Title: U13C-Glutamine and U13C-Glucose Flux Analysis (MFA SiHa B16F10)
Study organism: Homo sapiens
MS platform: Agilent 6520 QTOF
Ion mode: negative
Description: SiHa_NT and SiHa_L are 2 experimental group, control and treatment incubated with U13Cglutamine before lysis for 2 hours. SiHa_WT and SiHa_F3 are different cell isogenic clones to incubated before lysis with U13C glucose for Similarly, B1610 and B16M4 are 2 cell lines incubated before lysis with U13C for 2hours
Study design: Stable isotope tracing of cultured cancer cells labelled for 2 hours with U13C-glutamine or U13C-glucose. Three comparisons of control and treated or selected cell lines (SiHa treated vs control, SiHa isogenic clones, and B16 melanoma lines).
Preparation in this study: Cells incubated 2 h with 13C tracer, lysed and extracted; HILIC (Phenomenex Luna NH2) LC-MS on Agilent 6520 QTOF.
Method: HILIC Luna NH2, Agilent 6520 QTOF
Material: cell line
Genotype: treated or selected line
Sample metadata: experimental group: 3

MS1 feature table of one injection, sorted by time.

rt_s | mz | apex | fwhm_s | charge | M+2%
1954 | 275.107 | 2.0e3 | 29 | - | -
1955 | 253.018 | 2.0e3 | 30 | - | -
1955 | 436.970 | 1.3e3 | 51 | - | -
1956 | 210.926 | 3.5e3 | 38 | - | -
1958 | 176.929 | 1.3e3 | 38 | - | -
1958 | 209.068 | 1.2e3 | 61 | - | -
1958 | 327.028 | 1.1e3 | 16 | - | -
1959 | 233.923 | 1.9e3 | 45 | - | -
1959 | 293.892 | 1.2e3 | 27 | - | -
1961 | 274.052 | 1.0e3 | 49 | - | -
1962 | 194.935 | 2.4e3 | 25 | 1 | -
1962 | 293.888 | 1.2e3 | 13 | - | -
1964 | 310.899 | 1.7e3 | 8 | - | -
1969 | 177.040 | 1.8e3 | 77 | - | -
1971 | 249.033 | 2.0e3 | 6 | - | -
1971 | 214.913 | 1.1e3 | 81 | - | -
1973 | 465.164 | 1.6e3 | 8 | - | -
1973 | 475.841 | 1.2e3 | 55 | - | -
1974 | 289.059 | 2.6e3 | 130 | - | -
1974 | 414.872 | 1.3e3 | 92 | 1 | -
1975 | 306.075 | 1.3e3 | 53 | - | -
1977 | 417.073 | 1.9e3 | 88 | - | -
1977 | 234.922 | 1.6e3 | 74 | - | -
1980 | 194.938 | 2.1e3 | 10 | - | -
1981 | 254.906 | 1.1e3 | 24 | - | -
1983 | 249.030 | 2.2e3 | 9 | - | -
1984 | 755.576 | 1.4e3 | 149 | - | -
1984 | 120.035 | 1.3e3 | 9 | - | -
1985 | 354.854 | 1.1e3 | 11 | - | -
1986 | 326.031 | 1.2e3 | 29 | - | -
1987 | 270.880 | 1.8e3 | 48 | - | -
1988 | 754.573 | 2.5e3 | 136 | - | -
1988 | 716.526 | 1.0e3 | 45 | - | -
1989 | 202.054 | 1.2e3 | 61 | - | -
1989 | 370.867 | 1.1e3 | 117 | - | -
1991 | 249.033 | 2.0e3 | 9 | - | -
1991 | 435.083 | 1.2e3 | 71 | - | -
1992 | 742.539 | 1.6e3 | 79 | 1 | -
1993 | 367.242 | 1.2e3 | 6 | 1 | 64
1993 | 306.072 | 1.2e3 | 11 | - | -
1994 | 456.831 | 1.4e3 | 35 | - | -
1996 | 395.867 | 1.3e3 | 71 | - | -
1996 | 730.566 | 1.1e3 | 37 | - | -
1997 | 257.924 | 1.1e3 | 74 | - | -
1998 | 318.887 | 1.1e3 | 62 | - | -
2000 | 325.029 | 2.0e3 | 265 | - | -
2000 | 436.969 | 1.2e3 | 64 | - | -
2001 | 398.863 | 1.2e3 | 57 | - | -
2001 | 744.553 | 1.1e3 | 68 | - | -
2001 | 209.066 | 1.1e3 | 30 | - | -
2001 | 327.022 | 1.1e3 | 23 | - | -
2002 | 334.144 | 1.1e3 | 33 | - | -
2003 | 326.033 | 1.0e3 | 15 | - | -
2004 | 442.138 | 1.2e3 | 21 | - | -
2005 | 256.233 | 1.1e3 | 6 | - | -
2005 | 274.880 | 1.1e3 | 67 | - | -
2006 | 352.858 | 1.2e3 | 21 | - | -
2006 | 143.107 | 1.1e3 | 25 | - | -
2008 | 253.018 | 2.0e3 | 54 | - | -
2008 | 406.158 | 1.8e3 | 85 | - | -
2008 | 456.827 | 1.1e3 | 15 | - | -
2009 | 249.030 | 2.4e3 | 24 | - | -
2011 | 318.148 | 1.1e3 | 69 | - | -
2016 | 208.071 | 2.6e3 | 478 | - | -
2016 | 352.855 | 1.2e3 | 22 | - | -
2017 | 326.030 | 1.2e3 | 16 | - | -
2018 | 465.164 | 1.5e3 | 14 | - | -
2018 | 176.927 | 1.1e3 | 14 | - | -
2023 | 409.240 | 1.1e3 | 70 | - | -
2024 | 968.001 | 1.2e3 | 66 | - | -
2025 | 193.054 | 2.7e3 | 325 | 1 | -
2025 | 272.099 | 1.2e3 | 24 | - | -
2026 | 249.031 | 2.2e3 | 11 | - | -
2026 | 442.137 | 1.1e3 | 19 | - | -
2027 | 326.030 | 3.6e3 | 5 | - | -
2027 | 329.091 | 1.6e3 | 6 | - | -
2027 | 121.031 | 1.1e3 | 13 | - | -
2028 | 176.982 | 1.2e3 | 128 | - | -
2029 | 177.039 | 1.6e3 | 8 | - | -
2033 | 306.076 | 1.4e3 | 38 | - | -
2034 | 270.881 | 1.8e3 | 47 | - | -
2035 | 202.053 | 1.1e3 | 69 | - | -
2037 | 700.519 | 1.1e3 | 84 | - | -
2038 | 465.164 | 1.7e3 | 11 | - | -
2039 | 291.097 | 1.1e3 | 47 | - | -
2040 | 389.308 | 1.5e3 | 127 | 1 | -
2041 | 194.933 | 2.4e3 | 7 | - | -
2041 | 253.019 | 1.7e3 | 41 | - | -
2041 | 176.929 | 1.1e3 | 21 | - | -
2044 | 177.040 | 1.9e3 | 21 | - | -
2046 | 249.031 | 2.6e3 | 10 | - | -
2052 | 306.074 | 1.3e3 | 20 | - | -
2052 | 397.862 | 1.1e3 | 29 | - | -
2053 | 270.882 | 1.6e3 | 56 | - | -
2053 | 327.026 | 1.2e3 | 28 | - | -
2056 | 138.938 | 1.0e3 | 78 | - | -
2060 | 338.899 | 1.6e3 | 15 | - | -
2061 | 443.130 | 1.7e3 | 79 | - | -
2061 | 209.070 | 1.0e3 | 14 | - | -
2062 | 194.933 | 2.5e3 | 14 | - | -
2062 | 442.134 | 1.4e3 | 50 | - | -
2062 | 274.882 | 1.2e3 | 9 | - | -
2063 | 192.905 | 1.3e3 | 22 | - | -
2069 | 700.512 | 1.0e3 | 16 | - | -
2071 | 327.023 | 1.1e3 | 7 | - | -
2073 | 176.981 | 1.2e3 | 19 | - | -
2074 | 211.079 | 1.5e3 | 9 | - | -
2074 | 326.031 | 1.2e3 | 13 | - | -
2079 | 312.906 | 1.0e3 | 17 | - | -
2084 | 257.927 | 1.1e3 | 11 | - | -
2085 | 465.172 | 1.3e3 | 7 | - | -
2086 | 249.031 | 2.4e3 | 28 | - | -
2096 | 635.211 | 1.1e3 | 21 | - | -
